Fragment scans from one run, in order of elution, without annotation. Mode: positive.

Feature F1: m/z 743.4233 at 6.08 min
Product m/z	95.048	131.069	133.085	134.089	175.097	177.112	221.139	239.149	243.122	283.175	327.201	331.176	375.202	740.920
Int.	5	7	100	9	6	39	9	6	5	6	6	5	6	6

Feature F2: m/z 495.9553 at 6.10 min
Product m/z	131.070	133.085	134.089	155.098	177.112	195.122	221.138	239.149	283.175	327.202	371.228	415.253	459.280	495.959
Int.	7	100	6	5	38	7	10	8	8	6	6	8	6	16

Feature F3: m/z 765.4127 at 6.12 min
Product m/z	131.070	133.085	134.088	175.096	177.112	221.138	239.150	283.175	331.175	371.229	754.424	762.937	763.436	765.415
Int.	4	66	4	4	24	6	4	3	3	3	4	7	4	100

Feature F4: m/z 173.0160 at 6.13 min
Product m/z	96.937	97.993	98.983	115.054	116.003	116.060	117.069	126.089	127.053	127.111	128.061	129.066	130.070	155.058
Int.	9	27	100	60	17	12	45	10	10	11	81	14	21	12

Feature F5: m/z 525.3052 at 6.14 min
Product m/z	111.043	113.059	131.070	133.085	134.089	155.070	155.099	177.112	221.139	239.149	283.175	327.202	371.229	415.255
Int.	5	6	7	100	8	5	7	42	11	9	8	6	7	6

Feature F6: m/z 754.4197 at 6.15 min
Product m/z	131.069	133.086	177.112	335.747	349.183	393.207	404.253	404.755	437.233	439.206	481.262	525.289	569.313	754.422
Int.	18	100	44	31	14	15	15	16	15	16	16	23	14	30

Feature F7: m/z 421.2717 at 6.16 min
Product m/z	149.022	159.092	188.071	232.133	250.143	311.214	395.741	401.231	401.733	404.254	404.756	421.275
Int.	6	4	5	4	7	22	3	8	4	100	9	4

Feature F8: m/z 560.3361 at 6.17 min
Product m/z	124.079	131.070	133.086	144.075	177.112	221.138	305.158	349.183	393.208	404.255	404.755	437.236	481.262	525.287
Int.	9	8	100	8	37	10	8	11	11	8	8	14	16	14

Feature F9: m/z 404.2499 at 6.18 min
Product m/z	100.111	102.066	111.071	124.080	133.086	146.093	155.098	159.093	177.112	188.070	311.214	313.230	313.731	404.254
Int.	17	66	11	37	71	11	25	10	23	17	14	49	13	100

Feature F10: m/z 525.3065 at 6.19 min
Product m/z	113.059	131.069	133.085	134.089	155.071	175.097	177.112	221.138	239.149	283.174	327.203	371.227	415.254	525.309
Int.	6	7	100	6	5	6	43	10	7	8	6	8	7	17

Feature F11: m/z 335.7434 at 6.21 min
Product m/z	128.106	129.101	130.085	134.026	147.112	149.070	157.064	171.149	182.031	185.165	199.144	213.161	260.197	261.201
Int.	40	38	28	24	70	19	12	100	15	64	31	47	79	10

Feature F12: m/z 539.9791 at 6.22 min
Product m/z	113.059	131.069	133.085	134.088	175.097	177.112	195.123	221.138	239.149	283.176	327.202	371.227	415.253	539.985
Int.	6	7	100	7	6	38	6	10	8	7	6	6	6	16

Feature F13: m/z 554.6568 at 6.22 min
Product m/z	113.059	131.069	133.085	134.089	175.096	177.112	195.123	221.138	239.149	265.164	283.176	327.201	371.227	415.253
Int.	7	8	100	6	7	42	6	13	6	5	7	7	6	7

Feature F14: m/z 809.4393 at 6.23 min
Product m/z	95.048	131.069	133.085	134.089	175.097	177.112	199.096	221.138	243.121	283.175	371.230	415.253	419.227	809.441
Int.	5	10	100	8	7	44	5	11	5	7	7	6	6	73

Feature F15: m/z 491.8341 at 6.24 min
Product m/z	133.085	170.081	185.128	250.145	284.197	383.265	408.165	417.200	459.211	477.222	478.225	488.794	489.293	491.837
Int.	13	10	22	21	15	11	11	10	14	100	13	22	22	42

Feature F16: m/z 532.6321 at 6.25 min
Product m/z	133.085	166.088	177.112	233.092	393.211	407.181	426.252	437.239	481.258	515.203	516.207	518.212	525.290	532.628
Int.	100	20	29	23	13	27	21	18	11	38	13	16	12	43

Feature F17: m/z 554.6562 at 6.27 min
Product m/z	131.070	133.085	134.089	155.098	175.096	177.112	195.122	221.138	239.149	283.175	327.200	371.227	415.253	554.659
Int.	6	100	7	6	8	47	6	13	9	7	8	7	8	18

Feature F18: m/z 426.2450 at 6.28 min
Product m/z	159.092	188.071	250.143	265.129	311.213	333.208	333.710	398.255	398.755	404.253	404.755	422.255	422.757	426.249
Int.	6	7	13	7	12	15	6	6	5	34	17	5	5	100

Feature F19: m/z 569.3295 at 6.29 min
Product m/z	113.059	131.069	133.085	134.089	175.097	177.112	221.138	239.149	283.176	326.243	327.202	371.228	415.253	569.331
Int.	6	8	100	6	7	39	7	7	6	5	8	5	6	14

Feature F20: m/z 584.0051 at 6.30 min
Product m/z	113.059	131.070	133.086	134.089	144.076	155.099	175.097	177.112	221.138	239.149	265.165	283.175	327.201	481.259
Int.	6	6	100	6	4	5	6	38	12	4	5	5	6	6

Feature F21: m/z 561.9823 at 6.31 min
Product m/z	133.085	144.076	177.112	221.137	239.148	261.132	393.210	425.193	426.194	437.240	481.263	525.293	560.301	561.975
Int.	100	8	47	14	8	10	9	32	11	8	13	9	7	39

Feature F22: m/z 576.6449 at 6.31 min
Product m/z	133.086	166.090	177.112	221.137	265.164	349.182	393.208	424.139	437.235	481.263	525.289	569.318	574.976	576.647
Int.	100	11	40	8	8	10	8	9	10	9	9	18	10	68

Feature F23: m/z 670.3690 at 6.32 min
Product m/z	102.066	124.080	133.085	146.093	155.099	166.090	175.096	177.112	199.125	221.139	243.152	265.164	667.896	670.373
Int.	20	17	100	12	31	7	6	58	22	21	9	11	7	95

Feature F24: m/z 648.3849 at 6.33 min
Product m/z	102.066	124.080	133.085	146.094	155.099	175.095	177.112	199.126	221.138	243.151	265.164	605.994	606.336	646.264
Int.	9	18	100	10	26	7	48	11	19	12	10	20	9	8

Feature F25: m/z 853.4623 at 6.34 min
Product m/z	131.070	133.085	134.089	175.096	177.112	178.117	221.138	239.150	283.176	371.228	415.254	437.193	441.293	853.470
Int.	8	100	8	12	50	8	9	9	12	11	11	11	9	43

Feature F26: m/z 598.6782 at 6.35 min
Product m/z	113.059	131.070	133.085	134.089	155.099	175.097	177.112	221.138	283.176	327.201	331.174	371.228	415.253	598.670
Int.	7	8	100	6	7	9	46	14	7	7	5	5	5	11

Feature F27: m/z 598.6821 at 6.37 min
Product m/z	113.058	131.069	133.085	134.089	155.099	175.096	177.112	221.139	239.149	283.175	327.202	371.228	459.280	598.685
Int.	5	6	100	6	6	6	36	13	6	6	5	5	5	11

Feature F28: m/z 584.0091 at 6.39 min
Product m/z	113.059	122.080	133.086	134.088	175.097	177.113	221.138	239.148	265.164	283.177	327.203	415.255	582.293	584.009
Int.	7	10	100	11	7	43	14	8	9	8	9	9	25	12

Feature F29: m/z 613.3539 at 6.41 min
Product m/z	113.059	131.070	133.085	155.099	175.097	177.112	221.138	239.149	265.165	283.175	303.193	327.202	371.228	415.253
Int.	6	9	100	7	6	47	9	6	5	6	11	7	7	5

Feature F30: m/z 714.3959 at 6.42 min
Product m/z	102.067	124.080	133.060	133.085	155.099	177.112	221.138	243.152	286.165	303.191	304.196	449.193	466.217	714.400
Int.	17	18	19	100	29	43	22	13	19	63	14	23	15	43

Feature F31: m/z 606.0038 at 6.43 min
Product m/z	133.060	133.085	268.155	285.182	286.165	303.191	304.195
Int.	13	6	7	4	18	100	15

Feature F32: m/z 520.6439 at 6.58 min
Product m/z	102.067	124.080	133.085	134.089	146.093	155.098	168.108	177.112	178.116	199.125	221.139	243.151	265.166	474.225
Int.	38	26	100	6	25	52	9	73	5	34	42	14	12	6

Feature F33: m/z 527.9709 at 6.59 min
Product m/z	102.066	124.081	133.085	144.076	146.093	155.099	166.090	168.107	177.112	188.103	221.139	232.129	265.162	449.191
Int.	34	32	100	22	18	37	34	14	75	35	28	22	17	17

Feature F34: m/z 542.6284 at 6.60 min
Product m/z	102.067	124.080	133.085	144.076	146.093	155.098	166.090	177.112	188.103	199.125	210.116	221.139	232.130	254.142
Int.	27	27	100	40	20	22	36	54	41	22	23	25	17	13

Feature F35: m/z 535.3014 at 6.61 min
Product m/z	102.066	124.080	131.069	133.085	146.094	155.099	168.107	177.112	199.125	221.138	243.151	265.165	309.191	533.212
Int.	33	39	6	100	24	44	9	69	32	41	18	12	7	6

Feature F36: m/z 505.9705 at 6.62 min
Product m/z	102.067	124.081	133.086	155.098	166.090	177.111	209.094	221.138	265.163	355.031	473.146	485.685	497.785	498.285
Int.	49	51	93	85	49	100	24	56	31	27	51	28	71	35

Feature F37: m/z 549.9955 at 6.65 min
Product m/z	102.066	124.080	133.085	146.093	155.098	168.106	177.112	190.120	199.125	221.138	243.152	265.165	287.179	309.190
Int.	34	37	100	21	46	13	67	7	37	45	19	14	6	8

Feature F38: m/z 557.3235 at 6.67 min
Product m/z	102.066	124.080	133.085	144.077	146.094	155.098	166.091	177.113	188.104	199.124	210.117	221.139	232.129	276.156
Int.	30	25	100	39	15	19	36	49	20	21	16	32	14	12

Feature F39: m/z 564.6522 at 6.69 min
Product m/z	102.066	117.091	124.080	133.085	134.088	146.094	155.098	168.107	177.112	199.125	221.138	243.152	265.164	309.190
Int.	34	5	37	100	7	21	46	9	72	33	42	16	16	6

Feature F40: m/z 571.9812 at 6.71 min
Product m/z	102.067	124.080	133.085	144.077	146.093	166.090	177.112	188.103	199.125	210.115	221.139	232.129	276.156	569.103
Int.	26	29	100	24	25	25	60	24	17	19	22	18	15	26

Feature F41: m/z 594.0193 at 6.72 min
Product m/z	102.066	124.080	133.085	144.077	146.093	155.099	166.090	168.107	177.112	188.103	199.125	221.138	243.151	265.165
Int.	29	31	100	9	21	41	10	9	71	9	31	41	23	19

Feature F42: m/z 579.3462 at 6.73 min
Product m/z	102.067	124.080	131.070	133.085	146.093	155.099	168.106	177.112	178.115	199.125	221.139	243.151	265.165	309.191
Int.	22	35	7	100	28	41	12	74	7	36	39	23	16	8

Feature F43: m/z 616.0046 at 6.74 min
Product m/z	124.080	133.085	144.076	155.098	166.090	177.112	188.103	199.125	210.116	221.139	232.130	254.143	614.352	616.010
Int.	9	44	21	10	28	26	22	8	15	10	11	11	14	100

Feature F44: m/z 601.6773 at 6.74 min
Product m/z	102.066	124.080	133.085	144.076	146.093	155.099	166.090	177.112	188.103	210.117	221.138	232.130	254.142	601.671
Int.	26	31	100	47	25	24	48	69	48	33	42	31	22	41

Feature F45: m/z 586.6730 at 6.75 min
Product m/z	102.067	124.080	133.085	144.077	145.073	146.093	166.090	177.113	188.103	210.115	221.139	254.142	265.163	326.157
Int.	14	36	74	28	14	21	29	54	19	18	42	21	18	100

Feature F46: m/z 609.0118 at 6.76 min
Product m/z	102.066	124.080	133.085	144.077	146.093	155.099	168.107	177.112	199.125	221.138	243.152	265.165	304.176	309.190
Int.	31	31	100	8	23	43	9	67	35	38	24	18	19	9

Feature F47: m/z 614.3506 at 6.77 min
Product m/z	102.066	124.080	133.085	144.076	146.093	155.099	166.090	177.112	188.103	199.125	210.116	221.138	232.129	243.151
Int.	19	23	100	29	25	26	38	57	35	18	26	32	19	18

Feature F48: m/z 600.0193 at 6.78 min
Product m/z	102.066	124.080	133.085	144.077	146.093	155.097	166.090	168.107	177.112	188.103	221.139	232.129	304.175	326.158
Int.	33	22	100	31	29	22	36	14	68	23	26	21	45	16

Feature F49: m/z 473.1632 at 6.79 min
Product m/z	102.066	117.091	124.080	133.085	144.077	144.114	146.092	155.099	166.089	173.061	177.111	188.103	201.056	221.137
Int.	60	6	39	100	26	7	10	7	12	9	32	8	12	9

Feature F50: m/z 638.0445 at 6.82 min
Product m/z	102.066	124.080	133.085	144.077	146.093	155.099	166.090	168.106	177.112	188.103	199.125	221.138	243.151	265.165
Int.	30	33	100	8	24	39	10	9	69	8	33	38	20	17

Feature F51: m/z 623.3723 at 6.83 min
Product m/z	102.066	124.080	133.085	146.093	155.099	168.107	177.112	199.125	221.138	233.164	243.152	265.165	309.191	388.253
Int.	29	31	100	24	36	13	72	33	40	11	25	19	10	13

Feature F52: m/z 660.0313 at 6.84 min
Product m/z	102.066	124.080	133.085	144.076	146.093	155.099	166.090	177.112	188.103	199.125	210.116	221.138	254.143	660.036
Int.	23	24	100	53	23	19	50	58	42	19	27	23	20	99

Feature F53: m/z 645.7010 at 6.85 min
Product m/z	102.066	124.079	133.085	144.076	166.090	177.112	188.103	210.117	221.139	232.129	243.150	254.142	276.155	645.699
Int.	18	23	100	36	43	52	41	20	30	31	20	17	21	24

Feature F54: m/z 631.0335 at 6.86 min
Product m/z	102.066	113.058	124.080	133.085	144.077	146.093	155.098	166.089	177.112	188.102	199.123	221.139	243.148	265.163
Int.	23	19	26	100	25	20	40	25	52	38	17	36	23	21

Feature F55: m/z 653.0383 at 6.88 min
Product m/z	102.066	117.091	124.080	133.086	146.093	155.099	166.091	168.107	177.112	199.125	221.139	243.152	265.164	309.192
Int.	23	8	36	100	27	37	10	13	78	35	47	27	24	10

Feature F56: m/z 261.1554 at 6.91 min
Product m/z	95.085	101.947	111.043	115.054	117.068	120.080	126.091	131.107	134.954	173.060	191.084	192.094	201.055	241.123
Int.	81	50	72	38	34	95	46	31	40	100	43	49	34	85

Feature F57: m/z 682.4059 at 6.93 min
Product m/z	102.066	117.090	124.080	133.085	146.093	155.098	168.107	177.112	199.125	221.138	243.150	265.165	309.190	340.258
Int.	30	14	32	100	20	33	18	87	29	46	32	17	13	10

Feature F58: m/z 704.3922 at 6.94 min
Product m/z	102.066	124.080	133.085	144.076	146.093	166.090	177.112	188.103	210.116	221.138	232.129	254.142	265.164	704.396
Int.	15	19	100	38	16	50	66	38	24	39	17	19	14	45

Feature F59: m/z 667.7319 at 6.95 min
Product m/z	102.066	124.080	133.086	144.076	146.094	155.097	177.112	199.125	210.117	221.138	243.150	265.164	309.187	664.459
Int.	54	52	100	24	30	22	90	23	21	52	34	18	18	20

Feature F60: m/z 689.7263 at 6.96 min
Product m/z	117.090	124.081	133.085	144.076	146.095	166.090	177.112	188.104	199.126	210.116	221.138	254.143	265.166	430.149
Int.	28	50	100	51	31	44	88	42	37	29	44	23	26	42

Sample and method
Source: Photorhabdus or Xenorhabdus
MS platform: impact
Preparation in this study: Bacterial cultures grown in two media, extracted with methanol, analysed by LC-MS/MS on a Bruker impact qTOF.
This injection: method: Bruker impact qTOF LC-MS/MS; material: bacterial culture extract; extract: methanol
Title: PhotoXeno Thai screen
Keywords: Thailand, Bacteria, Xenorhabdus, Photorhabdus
